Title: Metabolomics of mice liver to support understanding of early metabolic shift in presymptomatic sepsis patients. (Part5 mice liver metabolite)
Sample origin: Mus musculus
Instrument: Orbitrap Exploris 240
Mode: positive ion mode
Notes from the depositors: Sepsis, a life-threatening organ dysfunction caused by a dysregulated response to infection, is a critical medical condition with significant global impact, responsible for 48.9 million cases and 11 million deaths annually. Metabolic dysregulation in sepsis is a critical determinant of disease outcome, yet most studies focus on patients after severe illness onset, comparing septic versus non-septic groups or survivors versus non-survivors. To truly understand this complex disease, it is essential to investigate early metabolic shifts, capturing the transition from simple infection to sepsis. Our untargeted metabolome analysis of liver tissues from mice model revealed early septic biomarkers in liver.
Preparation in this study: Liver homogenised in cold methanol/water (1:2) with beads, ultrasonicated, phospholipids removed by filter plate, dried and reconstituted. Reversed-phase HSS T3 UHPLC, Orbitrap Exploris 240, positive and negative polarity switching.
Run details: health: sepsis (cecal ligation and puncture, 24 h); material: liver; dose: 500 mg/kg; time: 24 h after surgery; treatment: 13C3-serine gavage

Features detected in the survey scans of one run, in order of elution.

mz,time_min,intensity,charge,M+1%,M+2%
117.070,6.49,8.2e5,-,-,-
205.083,6.49,7.5e5,1,14,-
276.134,6.49,6.4e5,-,-,-
784.083,6.49,5.6e5,3,132,-
371.227,6.49,5.5e5,-,-,-
249.127,6.49,5.0e5,-,-,-
658.360,6.49,4.6e5,2,80,-
588.565,6.49,4.6e5,-,-,-
573.817,6.49,4.4e5,2,60,-
359.229,6.49,4.0e5,-,-,-
588.314,6.49,3.3e5,2,93,-
86.096,6.49,3.0e5,-,-,-
267.168,6.49,2.6e5,-,-,-
460.239,6.49,2.3e5,-,-,-
696.119,6.49,2.0e5,2,51,-
389.588,6.49,1.6e5,-,-,-
222.149,6.49,1.1e5,-,-,-
536.299,6.50,5.5e5,1,21,-
754.893,6.50,3.4e5,2,96,-
530.320,6.50,3.3e5,2,49,-
611.801,6.50,2.2e5,-,-,-
334.178,6.50,1.5e5,-,-,-
158.117,6.50,9.8e4,-,-,-
778.383,6.50,8.7e4,-,-,-
378.734,6.51,8.5e5,2,41,-
490.786,6.51,8.3e5,2,47,-
478.319,6.51,7.9e5,2,51,-
470.298,6.51,7.8e5,-,-,-
822.775,6.51,6.2e5,3,141,-
508.612,6.51,5.4e5,3,63,-
683.854,6.51,4.6e5,2,76,-
430.244,6.51,3.5e5,-,-,-
285.124,6.51,3.4e5,-,-,-
492.817,6.51,3.3e5,-,-,-
373.281,6.51,2.4e5,-,-,-
104.053,6.51,2.0e5,-,-,-
473.912,6.51,1.9e5,-,-,-
652.063,6.51,1.7e5,-,-,-
651.811,6.51,1.2e5,2,82,-
609.372,6.51,1.0e5,-,-,-
